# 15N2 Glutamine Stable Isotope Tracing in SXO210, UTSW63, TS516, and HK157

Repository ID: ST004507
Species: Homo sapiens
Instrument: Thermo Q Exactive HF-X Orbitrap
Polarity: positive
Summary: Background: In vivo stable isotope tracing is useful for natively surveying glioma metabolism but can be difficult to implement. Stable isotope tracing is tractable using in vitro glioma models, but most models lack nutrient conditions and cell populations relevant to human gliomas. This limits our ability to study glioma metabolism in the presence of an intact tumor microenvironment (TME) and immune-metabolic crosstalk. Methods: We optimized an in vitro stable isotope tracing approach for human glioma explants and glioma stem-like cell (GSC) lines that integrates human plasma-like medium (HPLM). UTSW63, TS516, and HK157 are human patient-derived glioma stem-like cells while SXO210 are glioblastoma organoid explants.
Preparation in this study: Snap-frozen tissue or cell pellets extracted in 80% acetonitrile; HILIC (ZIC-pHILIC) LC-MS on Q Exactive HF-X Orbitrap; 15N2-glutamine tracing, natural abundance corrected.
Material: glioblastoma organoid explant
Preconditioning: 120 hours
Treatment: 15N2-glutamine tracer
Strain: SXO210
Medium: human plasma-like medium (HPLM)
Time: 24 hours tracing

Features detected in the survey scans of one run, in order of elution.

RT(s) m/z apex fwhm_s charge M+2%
229 283.174 5.7e4 6 - -
229 287.051 5.3e4 6 - -
230 332.242 3.1e5 14 - -
230 245.137 9.8e4 16 - -
230 226.143 8.9e4 28 - -
230 158.117 6.7e4 13 - -
231 101.071 4.0e5 13 - -
231 194.138 1.5e5 7 - -
231 304.202 1.3e5 22 - -
231 117.102 1.3e5 10 - -
231 843.592 5.8e4 12 - -
231 280.175 5.8e4 8 - -
231 191.092 5.3e4 8 - -
231 115.094 4.7e4 7 - -
231 200.968 4.7e4 12 - -
232 161.128 5.3e5 7 - -
232 171.107 2.5e5 10 - -
232 341.179 2.0e5 13 - -
232 340.745 1.6e5 15 - -
232 172.146 1.2e5 10 - -
232 153.138 1.1e5 10 - -
232 171.160 1.1e5 10 - -
232 170.096 1.0e5 20 - -
232 178.986 1.0e5 39 - -
232 146.081 8.9e4 13 - -
232 171.135 8.7e4 10 - -
232 213.112 6.8e4 23 - -
232 338.341 6.1e4 16 - -
232 512.414 5.9e4 17 - -
233 115.086 2.3e5 7 - -
233 136.112 2.0e5 14 - -
233 87.091 1.9e5 7 - -
233 80.049 1.3e5 45 - -
233 169.086 9.4e4 10 - -
233 570.456 9.0e4 7 - -
233 285.130 8.4e4 15 - -
233 189.113 4.7e4 13 - -
234 284.294 1.7e5 38 - -
234 364.300 9.3e4 31 - -
234 123.080 8.7e4 21 - -
234 229.104 7.0e4 28 - -
234 344.227 5.7e4 9 - -
234 400.243 4.1e4 14 - -
235 210.134 7.4e5 14 1 -
235 96.080 2.3e5 12 - -
235 260.185 1.7e5 17 - -
235 363.307 1.7e5 19 - -
235 252.108 1.3e5 14 - -
235 172.133 1.0e5 28 - -
235 399.249 8.5e4 37 - -
235 431.084 8.4e4 15 - -
235 204.122 8.3e4 7 - -
235 468.387 7.7e4 28 - -
235 542.424 7.1e4 9 - -
235 117.023 6.3e4 12 - -
235 382.043 6.1e4 6 - -
235 208.117 4.6e4 19 - -
237 94.065 1.2e5 19 - -
237 171.156 1.2e5 8 - -
237 82.065 8.2e4 15 - -
237 216.122 8.0e4 17 - -
237 228.122 7.9e4 15 - -
237 97.065 7.2e4 43 - -
237 168.113 7.1e4 30 - -
237 234.205 6.7e4 10 - -
237 113.107 5.7e4 12 - -
238 242.283 3.2e5 27 - -
238 303.287 8.1e4 17 - -
238 212.164 8.0e4 22 - -
238 316.175 7.2e4 6 - -
238 173.155 7.1e4 12 - -
238 168.068 7.1e4 20 - -
239 245.112 2.7e5 14 - -
239 194.997 1.2e5 52 - -
239 283.174 7.2e4 19 - -
239 105.070 6.7e4 10 - -
240 322.300 1.3e5 25 - -
240 371.362 8.5e4 23 - -
240 131.081 8.4e4 6 - -
240 242.174 7.4e4 27 - -
240 382.315 7.3e4 38 - -
240 503.376 3.8e4 23 - -
241 190.107 3.3e5 14 - -
241 150.109 2.4e5 15 - -
241 152.070 2.2e5 15 - -
241 202.143 1.9e5 14 - -
241 155.154 1.9e5 16 - -
242 91.054 5.0e5 27 - -
242 616.461 1.0e5 8 - -
242 359.216 8.7e4 19 - -
242 156.138 8.6e4 17 - -
242 505.219 6.7e4 36 - -
242 146.117 5.3e4 14 - -
242 196.169 4.8e4 13 - -
244 184.133 2.2e5 9 - -
244 145.133 2.1e5 15 - -
244 193.123 1.1e5 17 - -
244 304.289 9.9e4 19 - -
244 812.612 7.8e4 7 - -
244 430.378 7.3e4 7 - -
